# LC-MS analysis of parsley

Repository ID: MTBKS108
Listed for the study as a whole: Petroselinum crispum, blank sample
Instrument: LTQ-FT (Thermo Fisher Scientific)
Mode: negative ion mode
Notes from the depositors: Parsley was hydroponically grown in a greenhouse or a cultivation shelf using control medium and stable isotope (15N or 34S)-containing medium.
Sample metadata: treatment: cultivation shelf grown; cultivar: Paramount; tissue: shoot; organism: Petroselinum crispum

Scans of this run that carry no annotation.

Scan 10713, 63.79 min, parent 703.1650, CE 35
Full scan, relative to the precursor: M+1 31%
451.1589: 6 | 615.2587: 3 | 617.2408: 4 | 659.1198: 100

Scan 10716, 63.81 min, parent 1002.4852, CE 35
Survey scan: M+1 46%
288.2737: 5 | 306.2203: 100 | 588.0659: 2 | 742.6417: 3 | 830.5707: 3 | 910.7559: 4 | 912.9019: 6 | 916.5574: 5 | 940.6370: 8 | 958.2966: 4 | 959.0303: 2 | 983.2123: 3 | 984.4459: 23

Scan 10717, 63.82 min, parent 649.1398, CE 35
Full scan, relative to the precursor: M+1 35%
401.3979: 3 | 568.4257: 2 | 602.4224: 3 | 605.2748: 100 | 613.3829: 2 | 617.5558: 3 | 631.4116: 9

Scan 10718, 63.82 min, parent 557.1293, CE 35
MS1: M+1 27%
349.1583: 2 | 469.1991: 2 | 471.0335: 4 | 511.2711: 3 | 513.2319: 100 | 539.1006: 3

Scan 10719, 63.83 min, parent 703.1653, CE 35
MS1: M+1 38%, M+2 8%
451.3280: 5 | 659.0923: 100

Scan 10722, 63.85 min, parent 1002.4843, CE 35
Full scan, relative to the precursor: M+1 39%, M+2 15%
306.1855: 100 | 722.5436: 2 | 741.4161: 2 | 762.7205: 2 | 873.3997: 5 | 940.4453: 12 | 958.7964: 4 | 970.0793: 2 | 984.4105: 23

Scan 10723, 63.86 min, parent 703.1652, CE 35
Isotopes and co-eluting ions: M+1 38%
451.3234: 6 | 617.2114: 6 | 659.1772: 100

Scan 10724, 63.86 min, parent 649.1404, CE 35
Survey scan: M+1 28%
313.3706: 3 | 418.5109: 2 | 471.9189: 2 | 605.2413: 100 | 630.2488: 11

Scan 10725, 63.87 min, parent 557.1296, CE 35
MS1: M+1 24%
471.2162: 4 | 513.1733: 100

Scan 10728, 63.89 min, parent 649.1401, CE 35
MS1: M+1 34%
553.4597: 2 | 603.4453: 5 | 605.3159: 100 | 613.2139: 2 | 630.4227: 11 | 631.2404: 6

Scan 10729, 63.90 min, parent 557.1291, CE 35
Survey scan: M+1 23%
471.1771: 2 | 513.1706: 100

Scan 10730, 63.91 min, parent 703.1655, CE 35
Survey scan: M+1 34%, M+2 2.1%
451.2551: 4 | 615.2824: 2 | 617.1929: 5 | 659.0969: 100

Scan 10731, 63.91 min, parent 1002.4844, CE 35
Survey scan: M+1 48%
306.1114: 100 | 416.3730: 3 | 695.1764: 2 | 723.6147: 4 | 740.3849: 4 | 765.4136: 4 | 855.6898: 3 | 884.1829: 4 | 926.3413: 5 | 939.3688: 3 | 940.3909: 18 | 956.3149: 2 | 966.1611: 7 | 984.5997: 28 | 991.8418: 2

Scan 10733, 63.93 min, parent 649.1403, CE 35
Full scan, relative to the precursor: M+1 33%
363.3412: 2 | 397.3996: 2 | 472.5709: 2 | 586.2213: 4 | 605.2858: 100 | 612.0306: 6 | 613.3740: 2 | 629.7944: 2 | 631.3798: 7

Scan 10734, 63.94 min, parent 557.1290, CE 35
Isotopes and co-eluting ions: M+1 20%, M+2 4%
349.1387: 3 | 471.1410: 3 | 513.2110: 100 | 539.5247: 3

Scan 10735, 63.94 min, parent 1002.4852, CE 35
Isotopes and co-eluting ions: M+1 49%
306.0550: 100 | 587.1158: 3 | 674.3843: 3 | 695.2125: 7 | 797.5972: 2 | 811.2823: 4 | 873.5557: 3 | 940.5731: 9 | 983.7959: 3 | 984.5883: 20

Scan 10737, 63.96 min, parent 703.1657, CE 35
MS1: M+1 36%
451.2727: 5 | 617.1906: 3 | 659.1827: 100 | 671.1337: 2

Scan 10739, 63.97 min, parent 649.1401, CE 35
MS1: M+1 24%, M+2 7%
475.3035: 2 | 587.3825: 3 | 603.3698: 4 | 605.1722: 100 | 613.2837: 6 | 627.4182: 5 | 630.7673: 5 | 631.5989: 3

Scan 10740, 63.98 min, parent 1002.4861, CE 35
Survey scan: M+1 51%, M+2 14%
288.1484: 5 | 306.1751: 100 | 537.5659: 3 | 548.0138: 6 | 579.5153: 3 | 695.3929: 2 | 745.3434: 2 | 870.1393: 2 | 873.4025: 3 | 914.3500: 4 | 940.5764: 8 | 965.9976: 4 | 969.7738: 3 | 984.5969: 15

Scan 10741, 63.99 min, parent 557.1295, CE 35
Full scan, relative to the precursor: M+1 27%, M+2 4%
471.2504: 3 | 513.1318: 100 | 539.4624: 2

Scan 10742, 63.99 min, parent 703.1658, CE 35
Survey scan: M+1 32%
451.2466: 8 | 617.2243: 5 | 657.4755: 2 | 659.1898: 100 | 671.1061: 2

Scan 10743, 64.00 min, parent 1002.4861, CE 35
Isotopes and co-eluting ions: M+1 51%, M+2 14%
288.2256: 3 | 289.2078: 3 | 306.0576: 100 | 307.2012: 11 | 587.4598: 3 | 621.3462: 2 | 645.4810: 2 | 873.2665: 2 | 874.6121: 4 | 923.4785: 2 | 940.6082: 9 | 941.5846: 6 | 984.2263: 15 | 985.3433: 16

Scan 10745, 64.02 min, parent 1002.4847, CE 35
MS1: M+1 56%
288.0136: 6 | 306.0728: 100 | 634.5259: 3 | 901.2527: 3 | 940.5260: 14 | 984.3628: 22

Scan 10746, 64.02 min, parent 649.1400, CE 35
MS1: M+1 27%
464.2716: 2 | 473.0137: 2 | 519.5161: 4 | 569.0170: 2 | 603.3911: 3 | 605.2964: 100 | 613.2856: 3 | 617.4147: 2 | 630.4046: 4 | 631.4440: 5

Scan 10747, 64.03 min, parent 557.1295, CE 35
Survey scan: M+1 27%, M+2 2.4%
513.2233: 100

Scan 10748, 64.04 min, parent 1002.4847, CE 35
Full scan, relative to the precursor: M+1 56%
288.1870: 9 | 306.1628: 100 | 307.0305: 37 | 510.8268: 3 | 563.3756: 3 | 685.4029: 2 | 859.0878: 6 | 931.9464: 3 | 940.6655: 4 | 959.1722: 4 | 967.6635: 2 | 984.5768: 14 | 985.6135: 38

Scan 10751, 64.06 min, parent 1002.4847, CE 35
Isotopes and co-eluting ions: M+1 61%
287.9816: 4 | 306.1523: 100 | 922.3732: 4 | 927.6107: 2 | 940.5680: 11 | 984.3732: 22

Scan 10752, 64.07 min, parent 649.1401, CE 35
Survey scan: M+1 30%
463.1271: 2 | 471.3797: 2 | 472.2302: 5 | 570.7560: 3 | 587.4987: 7 | 603.1084: 6 | 605.3515: 100 | 613.1754: 5 | 630.5328: 8

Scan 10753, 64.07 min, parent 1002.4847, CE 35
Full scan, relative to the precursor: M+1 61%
306.0764: 100 | 307.1603: 9 | 668.9844: 4 | 873.5828: 2 | 940.5449: 5 | 941.7091: 7 | 959.5146: 4 | 971.0078: 2 | 984.4386: 10 | 985.5348: 6

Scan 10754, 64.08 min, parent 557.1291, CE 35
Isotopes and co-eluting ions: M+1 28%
349.1975: 2 | 471.2724: 3 | 513.2473: 100

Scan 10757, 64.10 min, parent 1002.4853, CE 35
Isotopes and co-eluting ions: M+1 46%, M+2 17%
288.1259: 4 | 306.2057: 100 | 927.5688: 2 | 940.5927: 16 | 958.4744: 2 | 966.6740: 3 | 984.0605: 8 | 984.6697: 4

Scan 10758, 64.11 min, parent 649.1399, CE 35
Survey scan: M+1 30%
605.1860: 100 | 617.4874: 3 | 631.4014: 3

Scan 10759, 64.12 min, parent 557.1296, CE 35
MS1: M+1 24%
471.1132: 3 | 513.1722: 100

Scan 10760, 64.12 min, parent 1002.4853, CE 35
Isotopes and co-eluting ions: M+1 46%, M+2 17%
306.0447: 100 | 307.0295: 42 | 446.2286: 3 | 696.4014: 4 | 902.6127: 3 | 918.4552: 3 | 928.6552: 7 | 941.5074: 6 | 957.8235: 3 | 984.2349: 5 | 985.5715: 4

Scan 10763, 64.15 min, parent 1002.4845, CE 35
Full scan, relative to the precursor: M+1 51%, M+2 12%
288.2682: 8 | 306.1594: 100 | 695.3800: 4 | 940.7103: 6 | 980.0615: 3 | 984.4968: 9

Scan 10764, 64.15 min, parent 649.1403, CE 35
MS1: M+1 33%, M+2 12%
325.3830: 3 | 359.9442: 3 | 587.6243: 2 | 603.3720: 3 | 605.2347: 100 | 622.6755: 4 | 630.4652: 4 | 631.2925: 5

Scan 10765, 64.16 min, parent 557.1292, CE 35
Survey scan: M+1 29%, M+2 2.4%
471.1802: 4 | 513.1645: 100

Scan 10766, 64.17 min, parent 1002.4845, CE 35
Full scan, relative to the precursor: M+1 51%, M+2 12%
306.1528: 100 | 307.1959: 56 | 515.1567: 3 | 629.1779: 4 | 695.6848: 11 | 696.5966: 15 | 719.0307: 8 | 735.2599: 9 | 759.8818: 13 | 823.1851: 6 | 837.2128: 2 | 839.6030: 8 | 854.1127: 7 | 874.4912: 3 | 918.7969: 2 | 941.4558: 15 | 956.8331: 19 | 958.4650: 3 | 959.4341: 13 | 984.3083: 3 | 985.4244: 51 | 1000.7863: 5

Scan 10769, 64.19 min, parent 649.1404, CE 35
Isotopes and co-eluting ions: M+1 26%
355.0929: 2 | 559.6632: 2 | 565.1715: 3 | 572.5099: 3 | 586.8138: 2 | 603.0380: 3 | 605.3442: 100 | 610.3857: 5 | 612.6320: 3 | 617.4799: 3 | 630.3813: 5 | 631.2062: 4

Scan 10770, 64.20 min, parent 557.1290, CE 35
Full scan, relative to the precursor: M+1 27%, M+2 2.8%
349.1301: 3 | 468.9957: 3 | 471.1180: 2 | 513.2200: 100

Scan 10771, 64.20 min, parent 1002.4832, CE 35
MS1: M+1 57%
288.2770: 8 | 306.1404: 100 | 308.0984: 3 | 642.0284: 6 | 676.0227: 7 | 760.7649: 2 | 767.4543: 3 | 831.3879: 5 | 890.3260: 7 | 896.6097: 7 | 897.7938: 8 | 940.6013: 21 | 941.4047: 3 | 958.3951: 4 | 963.9482: 5 | 970.4769: 6 | 983.6826: 2 | 984.4750: 4

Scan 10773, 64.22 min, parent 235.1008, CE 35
94.0211: 6 | 109.0643: 4 | 125.0885: 4 | 136.9628: 6 | 161.1374: 5 | 163.0508: 7 | 163.8954: 6 | 166.9714: 18 | 172.9368: 3 | 175.0969: 4 | 179.1786: 11 | 189.1137: 15 | 190.9505: 62 | 191.7744: 11 | 192.8655: 12 | 198.8656: 4 | 207.1531: 5 | 217.1456: 100 | 218.8820: 11

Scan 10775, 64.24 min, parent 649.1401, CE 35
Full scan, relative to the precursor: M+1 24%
605.2781: 100 | 617.3142: 2 | 630.2234: 2

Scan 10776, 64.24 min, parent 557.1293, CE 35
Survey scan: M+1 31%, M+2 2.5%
471.2704: 4 | 513.2504: 100

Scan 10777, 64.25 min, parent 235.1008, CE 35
96.8783: 100 | 191.0722: 3 | 217.0855: 3

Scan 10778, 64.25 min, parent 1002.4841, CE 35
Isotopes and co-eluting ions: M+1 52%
306.1208: 100 | 498.3165: 3 | 546.0350: 5 | 652.6814: 2 | 775.2972: 3 | 835.6278: 4 | 848.4299: 3 | 938.5466: 3 | 958.3188: 7 | 970.3486: 4 | 984.4354: 12

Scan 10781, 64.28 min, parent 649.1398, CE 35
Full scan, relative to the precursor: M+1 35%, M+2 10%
605.2677: 100 | 621.3256: 2

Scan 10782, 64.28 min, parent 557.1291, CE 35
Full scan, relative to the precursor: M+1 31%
471.0543: 5 | 513.2480: 100

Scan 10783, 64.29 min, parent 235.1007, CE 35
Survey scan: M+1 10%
70.9547: 3 | 79.8743: 3 | 97.8968: 6 | 117.0135: 7 | 122.9025: 4 | 151.1985: 13 | 152.8474: 2 | 161.0345: 10 | 173.0772: 16 | 191.0504: 39 | 192.1835: 18 | 207.0974: 20 | 217.1073: 100 | 220.1008: 3 | 226.7372: 4

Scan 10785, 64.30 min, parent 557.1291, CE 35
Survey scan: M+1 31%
240.9133: 2 | 398.9720: 3 | 438.4523: 4 | 471.3773: 3 | 472.1948: 2 | 477.7892: 2 | 497.4356: 3 | 513.2890: 13 | 514.2523: 100

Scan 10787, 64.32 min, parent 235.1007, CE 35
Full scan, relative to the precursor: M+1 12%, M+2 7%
94.9696: 4 | 122.0518: 3 | 143.1192: 5 | 149.0437: 5 | 162.8139: 7 | 189.1831: 12 | 190.8674: 18 | 193.1133: 5 | 205.2448: 5 | 206.9501: 16 | 215.1043: 12 | 217.0674: 100

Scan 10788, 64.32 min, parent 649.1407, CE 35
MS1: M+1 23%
586.7012: 3 | 605.2366: 100 | 606.0930: 2 | 611.9755: 4 | 630.6273: 6 | 631.4313: 5

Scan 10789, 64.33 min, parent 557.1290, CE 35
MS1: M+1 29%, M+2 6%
471.2076: 4 | 513.1656: 100

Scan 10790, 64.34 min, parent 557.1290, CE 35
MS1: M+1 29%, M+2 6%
402.2057: 2 | 462.3411: 2 | 472.0944: 3 | 512.1117: 2 | 513.2928: 9 | 514.2475: 100 | 539.6901: 5

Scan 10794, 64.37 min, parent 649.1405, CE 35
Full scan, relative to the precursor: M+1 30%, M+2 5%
510.3024: 2 | 605.2895: 100 | 619.5893: 2 | 631.3109: 5

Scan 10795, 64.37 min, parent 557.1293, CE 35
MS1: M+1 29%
349.3400: 3 | 471.2031: 4 | 513.1896: 100 | 539.3215: 2

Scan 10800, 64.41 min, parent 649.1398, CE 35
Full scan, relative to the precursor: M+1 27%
369.4285: 3 | 561.3975: 2 | 602.6532: 7 | 605.2569: 100 | 607.3854: 2 | 609.6791: 2 | 630.5117: 4

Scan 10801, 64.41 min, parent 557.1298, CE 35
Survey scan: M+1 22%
349.1601: 4 | 471.1895: 2 | 513.1578: 100

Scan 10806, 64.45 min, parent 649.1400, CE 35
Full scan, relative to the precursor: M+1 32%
562.3576: 4 | 595.4609: 4 | 602.9928: 4 | 605.2968: 100 | 612.4696: 3 | 625.6911: 3 | 631.2563: 4

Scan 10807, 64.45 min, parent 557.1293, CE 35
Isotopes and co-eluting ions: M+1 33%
349.2350: 4 | 471.2853: 8 | 513.1380: 100

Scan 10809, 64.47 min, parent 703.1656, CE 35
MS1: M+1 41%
451.1996: 5 | 615.3261: 4 | 617.2217: 2 | 659.0962: 100

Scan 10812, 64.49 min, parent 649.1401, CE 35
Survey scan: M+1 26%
445.4031: 3 | 487.4225: 4 | 504.3463: 3 | 587.1539: 4 | 603.5068: 2 | 605.2808: 100 | 607.5289: 4 | 630.6339: 2 | 631.3913: 2

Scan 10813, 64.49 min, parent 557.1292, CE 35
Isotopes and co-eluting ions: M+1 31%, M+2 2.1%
349.2556: 5 | 471.1636: 5 | 513.2142: 100 | 539.4006: 2
